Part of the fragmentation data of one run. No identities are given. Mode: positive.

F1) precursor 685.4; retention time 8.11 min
685.4:999 159.0:168 213.1:146 683.4:125 357.1:114 119.1:110 596.5:108 227.0:105 619.4:105 427.3:103 387.4:101 685.6:101 450.8:99 630.5:99 407.9:97 323.1:95 375.9:95 598.6:93 165.0:90 604.9:90 362.9:88 459.3:88 521.8:88 662.0:88 457.2:86 613.6:86 621.4:86 683.6:86

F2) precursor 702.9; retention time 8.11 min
227.0:999 159.0:416 227.0:257 371.2:164 308.9:154 356.4:143 503.3:140 222.6:135 46.4:132 117.7:132 83.0:130 264.1:130 270.2:130 48.3:125 700.9:125 294.9:122 323.3:122 430.9:122 654.1:122 278.9:117 702.5:117 553.8:114 350.9:111 455.1:111 362.9:109 554.4:109 642.3:109 536.8:106

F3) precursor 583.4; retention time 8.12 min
583.4:999 575.9:206 581.4:206 175.0:199 280.9:199 580.7:195 242.9:188 108.0:184 458.9:181 159.0:170 404.3:170 554.4:170 267.1:166 355.2:162 583.4:159 241.9:155 321.1:155 125.1:151 409.3:151 410.9:147 554.2:147 502.4:144 499.3:140 181.1:136 222.9:136 322.9:136 402.9:136 240.9:129

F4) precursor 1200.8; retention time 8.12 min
1200.8:999 159.0:425 921.6:287 801.2:277 665.8:251 67.7:241 826.1:241 803.8:236 209.1:230 893.7:230 895.6:230 929.3:225 829.9:220 922.6:220 713.5:215 796.7:210 337.2:205 577.8:200 770.8:200 840.3:200 1047.7:200 1198.7:200 456.8:195 716.7:195 585.5:190 352.8:184 569.5:184 827.1:184

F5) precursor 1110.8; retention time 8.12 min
226.9:999 562.4:557 362.9:467 706.2:459 863.7:450 282.5:442 431.9:434 268.9:418 271.0:418 603.1:418 782.1:401 430.9:385 566.9:385 91.0:377 713.0:360 577.3:336 349.3:319 411.9:319 812.5:319 101.1:311 475.4:311 622.8:311 671.0:311 881.3:311 294.9:303 388.8:303 1108.7:295 371.2:287

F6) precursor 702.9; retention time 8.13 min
227.0:999 159.0:485 199.1:134 362.9:134 54.8:131 162.9:127 263.2:122 545.3:122 687.4:120 653.8:118 662.8:118 361.3:116 379.2:116 277.2:111 86.5:106 371.2:104 685.4:104 700.0:104 659.3:102 61.8:100 153.5:97 190.1:97 294.9:97 429.0:97 434.9:97 228.0:95 700.6:95 259.1:93

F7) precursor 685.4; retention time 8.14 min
685.4:999 75.1:199 666.4:196 682.5:184 683.4:169 479.3:160 683.6:160 666.8:151 685.6:151 48.0:145 271.0:145 362.9:145 251.1:142 61.5:139 373.2:139 374.6:136 447.3:136 421.3:133 469.0:133 573.5:127 669.6:127 488.8:121 589.4:121 620.5:121 621.4:121 290.2:118 552.8:115 685.5:115

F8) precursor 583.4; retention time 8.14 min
583.4:999 330.9:389 155.1:258 432.4:229 165.1:209 223.9:209 174.9:205 262.9:201 539.3:192 266.9:184 382.8:180 94.5:176 347.2:172 518.2:172 556.8:172 159.0:168 520.8:168 175.1:164 310.9:160 301.2:147 387.2:143 458.8:143 517.4:143 227.0:139 331.9:135 479.2:135 580.0:135 583.1:135

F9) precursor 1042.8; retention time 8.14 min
227.0:999 159.0:294 566.9:290 430.9:270 362.9:262 739.3:246 520.8:222 142.2:218 793.7:214 231.1:201 271.5:201 631.4:201 826.2:201 264.1:189 296.0:185 432.9:181 477.4:181 530.7:177 567.9:177 658.5:177 662.7:169 762.8:169 781.6:169 841.4:169 1006.6:169 226.9:165 379.9:165 647.3:165

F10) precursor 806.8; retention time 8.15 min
366.9:999 362.9:977 528.8:560 329.2:549 353.2:549 442.8:538 647.6:538 228.0:527 603.5:516 456.9:505 269.1:494 55.0:483 521.4:483 804.6:483 371.2:472 539.5:450 227.0:439 305.2:439 430.9:439 740.6:428 436.9:417 606.8:417 795.6:417 129.0:406 352.9:406 420.9:406 647.1:406 145.1:384

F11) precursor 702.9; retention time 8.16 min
226.9:999 159.0:428 294.9:184 65.7:178 347.2:164 229.0:161 91.0:158 216.9:149 96.2:129 161.1:129 589.4:129 684.6:129 700.0:126 670.9:123 700.7:123 529.4:121 312.9:118 593.8:118 461.2:115 590.8:115 623.2:115 228.2:112 306.1:112 430.9:112 503.3:112 585.9:112 185.8:109 363.0:109

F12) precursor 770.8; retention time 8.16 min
227.0:999 159.0:248 362.9:179 498.8:155 534.9:137 294.9:130 475.7:121 193.1:118 116.2:116 108.1:111 371.2:111 343.2:109 366.9:104 707.6:104 302.2:102 299.9:100 313.2:100 375.3:100 501.3:100 501.8:100 660.4:100 746.5:100 234.0:97 556.0:97 569.9:97 54.6:95 95.1:95 98.0:95

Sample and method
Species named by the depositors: Actinomyces
MS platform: maXis
Dataset: ICBG Stuffs Upload
